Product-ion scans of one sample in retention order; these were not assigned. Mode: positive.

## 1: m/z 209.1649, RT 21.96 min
Peak,mz,relative abundance [%]
1,82.065,3
2,83.085,4
3,84.081,3
4,96.081,4
5,98.096,3
6,100.112,78
7,110.060,9
8,127.087,53
9,139.087,84
10,192.138,8
11,209.165,100

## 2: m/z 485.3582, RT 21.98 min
Peak,mz,relative abundance [%]
1,184.170,100
2,185.173,53
3,202.107,12
4,203.111,4
5,302.196,57
6,303.200,57
7,343.307,13
8,345.238,13
9,346.242,11
10,385.270,50
11,386.273,89
12,425.310,4
13,468.354,21
14,469.337,6

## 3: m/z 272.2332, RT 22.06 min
Peak,mz,relative abundance [%]
1,120.024,20
2,128.144,14
3,136.006,9
4,163.047,6
5,201.975,11
6,209.160,9
7,228.122,12
8,238.198,8
9,254.931,11
10,255.134,32
11,255.170,26
12,256.022,10
13,256.118,14
14,256.174,100

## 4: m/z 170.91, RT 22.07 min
Peak,mz,relative abundance [%]
1,50.061,26
2,58.065,26
3,81.881,22
4,85.094,23
5,93.043,26
6,110.152,25
7,116.121,22
8,119.974,27
9,120.024,100
10,134.163,24
11,136.006,32
12,136.829,28
13,139.956,26
14,152.903,36

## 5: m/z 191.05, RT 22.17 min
Peak,mz,relative abundance [%]
1,98.977,6
2,116.987,35
3,119.003,14
4,120.024,12
5,129.959,76
6,144.982,64
7,145.990,100
8,146.998,11
9,162.993,7
10,163.051,4
11,164.001,9
12,175.049,12
13,175.920,4
14,175.964,9

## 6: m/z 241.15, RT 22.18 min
Peak,mz,relative abundance [%]
1,100.112,3
2,114.091,11
3,120.023,4
4,128.070,4
5,143.118,7
6,194.958,3
7,205.134,8
8,222.960,8
9,222.993,16
10,223.144,100
11,223.977,10
12,224.128,30

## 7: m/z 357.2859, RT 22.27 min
Peak,mz,relative abundance [%]
1,114.091,25
2,120.024,7
3,206.117,7
4,209.165,100
5,224.128,19
6,227.175,75
7,241.155,77
8,311.891,11
9,322.035,15
10,322.249,43
11,329.903,14
12,339.275,59
13,340.259,75
14,357.286,92

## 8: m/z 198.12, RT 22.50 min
Peak,mz,relative abundance [%]
1,111.092,17
2,120.024,7
3,154.134,27
4,169.930,100
5,170.914,15
6,171.922,6
7,177.935,7
8,180.150,34
9,180.935,7
10,181.917,5
11,185.901,4
12,187.941,6
13,193.930,23
14,195.946,39

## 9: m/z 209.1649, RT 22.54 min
Peak,mz,relative abundance [%]
1,82.065,3
2,83.085,5
3,84.081,3
4,96.081,5
5,100.112,80
6,110.060,10
7,127.087,60
8,139.087,90
9,192.138,9
10,209.165,100

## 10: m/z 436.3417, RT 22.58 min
Peak,mz,relative abundance [%]
1,120.023,23
2,209.165,15
3,210.149,9
4,210.169,8
5,211.153,11
6,226.191,41
7,227.195,23
8,322.915,7
9,324.913,9
10,336.228,61
11,337.232,100
12,391.285,47
13,417.323,10
14,418.326,34

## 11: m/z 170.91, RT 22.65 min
Peak,mz,relative abundance [%]
1,68.918,21
2,73.884,17
3,74.069,20
4,75.979,19
5,78.044,21
6,82.008,22
7,120.024,100
8,125.842,22
9,127.999,20
10,152.904,48
11,153.078,19

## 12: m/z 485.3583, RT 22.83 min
Peak,mz,relative abundance [%]
1,184.170,57
2,185.173,32
3,202.107,5
4,302.196,100
5,303.200,84
6,343.307,21
7,345.238,7
8,346.241,7
9,385.269,28
10,386.273,57
11,424.305,8
12,425.309,17
13,468.354,20
14,469.338,10

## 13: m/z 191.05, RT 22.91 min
Peak,mz,relative abundance [%]
1,116.987,26
2,119.003,10
3,120.024,22
4,129.959,58
5,144.982,61
6,145.990,100
7,146.998,7
8,162.956,6
9,162.992,5
10,164.000,6
11,175.049,10
12,175.964,12

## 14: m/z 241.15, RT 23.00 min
Peak,mz,relative abundance [%]
1,114.091,13
2,120.023,4
3,143.118,7
4,194.964,3
5,197.165,3
6,205.134,9
7,213.160,3
8,222.959,10
9,222.993,22
10,223.144,100
11,223.940,5
12,223.977,10
13,224.128,29

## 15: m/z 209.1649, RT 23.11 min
Peak,mz,relative abundance [%]
1,82.065,3
2,83.085,5
3,84.081,3
4,96.081,5
5,100.112,81
6,110.060,9
7,127.087,56
8,139.087,84
9,192.138,8
10,209.165,100

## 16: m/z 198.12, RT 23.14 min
Peak,mz,relative abundance [%]
1,70.977,3
2,111.092,22
3,116.153,3
4,120.024,27
5,154.134,36
6,169.930,100
7,170.914,15
8,171.922,8
9,180.150,46
10,180.935,9
11,187.942,4
12,193.930,18
13,195.946,41

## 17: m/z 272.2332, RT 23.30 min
Peak,mz,relative abundance [%]
1,120.024,39
2,178.204,6
3,197.013,6
4,201.974,8
5,228.123,19
6,255.134,31
7,255.171,13
8,255.185,7
9,255.911,12
10,256.021,10
11,256.117,9
12,256.174,100
13,262.278,6

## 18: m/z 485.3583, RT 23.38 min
Peak,mz,relative abundance [%]
1,184.170,12
2,185.173,3
3,302.196,100
4,303.200,42
5,343.306,3
6,424.306,21
7,425.309,16
8,468.353,4

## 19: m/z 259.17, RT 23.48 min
Peak,mz,relative abundance [%]
1,114.091,12
2,120.024,10
3,128.071,5
4,136.005,3
5,214.144,6
6,223.144,4
7,223.180,4
8,241.155,43
9,241.897,4
10,242.139,100

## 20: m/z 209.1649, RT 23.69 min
Peak,mz,relative abundance [%]
1,83.085,5
2,96.081,5
3,100.112,88
4,110.060,11
5,127.087,60
6,139.087,100
7,192.138,9
8,209.165,95

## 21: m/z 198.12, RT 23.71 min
Peak,mz,relative abundance [%]
1,111.092,16
2,116.107,3
3,120.024,8
4,154.134,30
5,169.930,100
6,170.914,13
7,177.935,7
8,180.150,28
9,180.935,7
10,185.901,3
11,187.941,8
12,193.930,18
13,195.946,32

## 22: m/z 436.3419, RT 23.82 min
Peak,mz,relative abundance [%]
1,120.024,11
2,209.165,15
3,210.149,9
4,210.168,7
5,226.192,41
6,227.195,32
7,296.797,5
8,324.914,8
9,331.144,5
10,336.228,40
11,337.231,100
12,342.058,5
13,391.285,21
14,418.326,40

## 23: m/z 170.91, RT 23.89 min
Peak,mz,relative abundance [%]
1,58.065,30
2,92.025,16
3,106.923,19
4,111.030,21
5,120.024,100
6,128.825,18
7,129.902,17
8,134.112,15
9,152.904,29
10,164.825,17

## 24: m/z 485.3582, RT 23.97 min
Peak,mz,relative abundance [%]
1,184.170,13
2,185.173,5
3,302.196,100
4,303.200,75
5,343.306,6
6,386.273,5
7,424.306,17
8,425.309,26
9,468.354,9

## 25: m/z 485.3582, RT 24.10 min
Peak,mz,relative abundance [%]
1,184.170,12
2,302.196,100
3,385.270,8
4,424.306,17

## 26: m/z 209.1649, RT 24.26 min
Peak,mz,relative abundance [%]
1,82.065,3
2,83.085,5
3,96.081,4
4,100.112,72
5,110.060,10
6,127.087,52
7,139.087,85
8,192.138,8
9,209.165,100

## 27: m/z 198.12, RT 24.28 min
Peak,mz,relative abundance [%]
1,81.070,3
2,111.092,17
3,120.024,8
4,153.911,3
5,154.134,28
6,169.930,100
7,170.914,14
8,171.922,4
9,177.935,8
10,180.150,28
11,180.935,5
12,187.940,6
13,193.930,22
14,195.946,41

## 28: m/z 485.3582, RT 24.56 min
Peak,mz,relative abundance [%]
1,184.170,11
2,185.173,5
3,302.196,100
4,303.200,71
5,343.307,8
6,386.273,4
7,424.306,16
8,425.309,23
9,468.354,9
10,469.338,3

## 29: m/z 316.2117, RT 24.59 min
Peak,mz,relative abundance [%]
1,120.024,4
2,159.065,5
3,176.092,23
4,177.095,18
5,216.123,59
6,217.126,100
7,260.149,4
8,261.153,12

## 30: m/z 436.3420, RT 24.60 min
Peak,mz,relative abundance [%]
1,120.024,10
2,209.165,24
3,210.149,16
4,210.168,14
5,226.191,38
6,227.195,26
7,228.159,7
8,322.918,8
9,324.914,9
10,336.228,62
11,337.232,100
12,391.285,49
13,417.322,11
14,418.326,46

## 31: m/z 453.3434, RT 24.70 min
Peak,mz,relative abundance [%]
1,209.165,26
2,210.149,5
3,210.168,4
4,226.191,8
5,336.228,16
6,337.231,6
7,417.323,3
8,435.333,74
9,436.336,100
10,453.343,8

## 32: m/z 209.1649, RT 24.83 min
Peak,mz,relative abundance [%]
1,83.085,3
2,96.081,4
3,100.112,69
4,110.060,9
5,127.087,52
6,139.087,77
7,192.138,7
8,209.165,100

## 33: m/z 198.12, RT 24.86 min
Peak,mz,relative abundance [%]
1,111.092,17
2,120.024,9
3,153.102,21
4,154.134,34
5,169.930,100
6,170.914,15
7,171.922,8
8,177.935,7
9,180.150,43
10,180.935,7
11,181.918,7
12,185.901,9
13,193.930,21
14,195.946,40

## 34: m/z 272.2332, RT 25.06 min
Peak,mz,relative abundance [%]
1,120.024,7
2,228.123,3
3,254.931,6
4,255.133,6
5,255.170,100
6,256.155,13
7,256.174,25

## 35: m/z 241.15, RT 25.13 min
Peak,mz,relative abundance [%]
1,100.112,4
2,114.091,13
3,120.024,3
4,143.118,9
5,205.134,11
6,222.960,6
7,222.993,12
8,223.144,100
9,223.180,9
10,223.977,8
11,224.128,31

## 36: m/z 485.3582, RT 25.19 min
Peak,mz,relative abundance [%]
1,184.170,10
2,185.173,5
3,302.196,100
4,303.200,63
5,343.307,6
6,424.306,15
7,425.309,23
8,468.353,8
9,469.338,3

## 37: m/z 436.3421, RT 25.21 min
Peak,mz,relative abundance [%]
1,120.024,11
2,209.165,18
3,210.149,17
4,210.168,8
5,211.152,9
6,226.191,38
7,227.195,28
8,324.914,9
9,336.228,57
10,337.231,100
11,391.284,27
12,417.322,11
13,418.326,47
14,436.337,7

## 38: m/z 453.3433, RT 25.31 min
Peak,mz,relative abundance [%]
1,209.165,25
2,210.149,5
3,210.168,5
4,226.191,8
5,336.228,15
6,337.231,5
7,417.322,4
8,435.333,74
9,436.336,100
10,453.344,10

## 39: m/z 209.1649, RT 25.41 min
Peak,mz,relative abundance [%]
1,82.065,4
2,83.085,5
3,96.081,5
4,98.096,3
5,100.112,91
6,110.060,10
7,127.087,61
8,139.087,98
9,192.138,9
10,209.165,100

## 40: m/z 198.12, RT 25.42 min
Peak,mz,relative abundance [%]
1,111.092,15
2,116.107,6
3,120.024,5
4,153.102,34
5,154.134,28
6,169.930,100
7,170.914,17
8,171.922,5
9,177.935,9
10,180.150,26
11,180.934,7
12,187.940,6
13,193.930,25
14,195.946,42

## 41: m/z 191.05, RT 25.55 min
Peak,mz,relative abundance [%]
1,98.977,5
2,116.987,28
3,119.003,11
4,120.024,9
5,129.959,64
6,136.005,4
7,144.982,65
8,145.990,100
9,146.998,8
10,162.993,7
11,163.050,5
12,164.001,9
13,175.049,12
14,175.964,11

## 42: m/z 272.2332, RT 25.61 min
Peak,mz,relative abundance [%]
1,120.024,16
2,228.122,5
3,229.097,4
4,254.932,4
5,255.134,11
6,255.170,100
7,256.118,4
8,256.155,6
9,256.174,30

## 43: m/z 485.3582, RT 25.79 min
Peak,mz,relative abundance [%]
1,184.170,11
2,185.173,6
3,302.196,100
4,303.200,83
5,343.307,7
6,386.273,5
7,424.306,10
8,425.309,20
9,468.353,8
10,469.338,4

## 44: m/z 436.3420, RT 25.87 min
Peak,mz,relative abundance [%]
1,120.024,5
2,209.165,17
3,210.148,9
4,210.169,10
5,211.153,8
6,226.191,39
7,227.195,29
8,324.911,5
9,336.228,56
10,337.231,100
11,391.284,25
12,417.323,15
13,418.325,39
14,436.338,6

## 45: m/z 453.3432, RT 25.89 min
Peak,mz,relative abundance [%]
1,209.165,28
2,210.149,5
3,210.168,4
4,226.191,8
5,336.228,16
6,337.232,5
7,417.323,4
8,435.333,78
9,436.336,100
10,453.344,10

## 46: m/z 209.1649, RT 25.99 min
Peak,mz,relative abundance [%]
1,82.065,4
2,83.085,5
3,96.081,5
4,100.112,84
5,110.060,11
6,127.087,59
7,139.087,90
8,192.138,8
9,209.165,100

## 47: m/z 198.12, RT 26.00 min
Peak,mz,relative abundance [%]
1,111.092,17
2,116.107,6
3,120.024,8
4,153.102,16
5,154.134,32
6,169.930,100
7,170.914,11
8,171.922,6
9,177.935,5
10,180.150,33
11,181.918,5
12,187.939,6
13,193.930,17
14,195.946,41

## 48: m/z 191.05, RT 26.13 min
Peak,mz,relative abundance [%]
1,116.987,26
2,119.003,12
3,120.024,5
4,129.959,66
5,144.982,63
6,145.990,100
7,146.998,12
8,147.969,3
9,162.956,7
10,162.992,4
11,164.001,5
12,173.108,17
13,175.049,10
14,175.964,9

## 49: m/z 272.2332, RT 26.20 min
Peak,mz,relative abundance [%]
1,120.024,12
2,136.006,5
3,229.096,4
4,245.927,3
5,254.931,5
6,255.133,7
7,255.170,100
8,256.117,6
9,256.156,7
10,256.174,35

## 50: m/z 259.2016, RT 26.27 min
Peak,mz,relative abundance [%]
1,100.112,17
2,117.139,5
3,209.165,100
4,210.149,15
5,227.175,52
6,242.139,4
7,242.175,5
8,259.202,46

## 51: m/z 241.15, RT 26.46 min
Peak,mz,relative abundance [%]
1,114.091,7
2,114.128,6
3,143.118,5
4,205.134,6
5,222.959,8
6,222.993,11
7,223.144,66
8,223.181,100
9,223.977,6
10,224.128,21

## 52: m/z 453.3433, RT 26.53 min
Peak,mz,relative abundance [%]
1,209.165,30
2,210.149,5
3,210.168,4
4,226.191,9
5,336.228,18
6,337.232,6
7,417.322,5
8,435.333,86
9,436.336,100
10,453.344,10

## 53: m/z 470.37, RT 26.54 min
Peak,mz,relative abundance [%]
1,209.165,15
2,210.149,9
3,226.191,3
4,227.176,5
5,244.202,19
6,336.228,13
7,337.212,18
8,343.307,27
9,354.239,11
10,435.333,34
11,452.359,32
12,453.344,100
13,470.370,79

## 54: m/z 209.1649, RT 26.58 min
Peak,mz,relative abundance [%]
1,82.065,3
2,83.085,4
3,96.081,4
4,100.112,78
5,110.060,10
6,127.087,53
7,139.087,85
8,192.138,9
9,209.165,100

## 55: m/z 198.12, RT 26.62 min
Peak,mz,relative abundance [%]
1,111.092,12
2,120.024,4
3,153.102,12
4,153.911,5
5,154.134,32
6,169.930,100
7,170.914,14
8,171.922,6
9,177.935,5
10,180.150,29
11,180.935,9
12,193.930,18
13,195.930,5
14,195.946,36

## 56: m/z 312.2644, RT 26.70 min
Peak,mz,relative abundance [%]
1,100.112,7
2,120.024,2
3,168.175,69
4,185.201,10
5,209.165,55
6,210.149,7
7,227.175,29
8,244.202,55
9,267.980,3
10,277.228,4
11,293.958,3
12,294.254,8
13,295.238,43
14,312.265,100

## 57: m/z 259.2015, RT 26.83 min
Peak,mz,relative abundance [%]
1,100.112,19
2,117.139,5
3,209.165,100
4,210.149,15
5,227.175,53
6,242.175,5
7,259.202,38

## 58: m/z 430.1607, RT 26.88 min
Peak,mz,relative abundance [%]
1,120.024,3
2,318.922,4
3,320.919,8
4,342.018,4
5,343.307,15
6,344.310,4
7,367.196,7
8,368.077,6
9,385.103,54
10,385.207,100
11,411.297,9
12,411.334,6
13,412.282,5

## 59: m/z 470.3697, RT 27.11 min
Peak,mz,relative abundance [%]
1,209.165,14
2,210.149,9
3,226.191,5
4,227.175,5
5,244.202,17
6,336.228,13
7,337.212,14
8,343.307,24
9,354.239,10
10,435.333,30
11,452.360,31
12,453.344,85
13,470.370,100

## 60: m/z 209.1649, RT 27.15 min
Peak,mz,relative abundance [%]
1,82.065,3
2,83.085,5
3,96.081,5
4,100.112,83
5,110.060,9
6,127.087,57
7,139.087,85
8,192.138,8
9,209.165,100

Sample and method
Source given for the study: environmental samples
MS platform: LTQ Orbitrap Velos Pro
Study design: Stream water from hydraulic-fracturing-impacted and unimpacted streams was amended with the biocide DBNPA and incubated in microcosms. The study looks for DBNPA degradation products and brominated by-products over time in biotic and abiotic microcosms.
Run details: setting: Alex Branch stream; material: stream water; time: day 7; health: hydraulic fracturing impacted; treatment: DBNPA biocide; microcosm type: biotic
Project: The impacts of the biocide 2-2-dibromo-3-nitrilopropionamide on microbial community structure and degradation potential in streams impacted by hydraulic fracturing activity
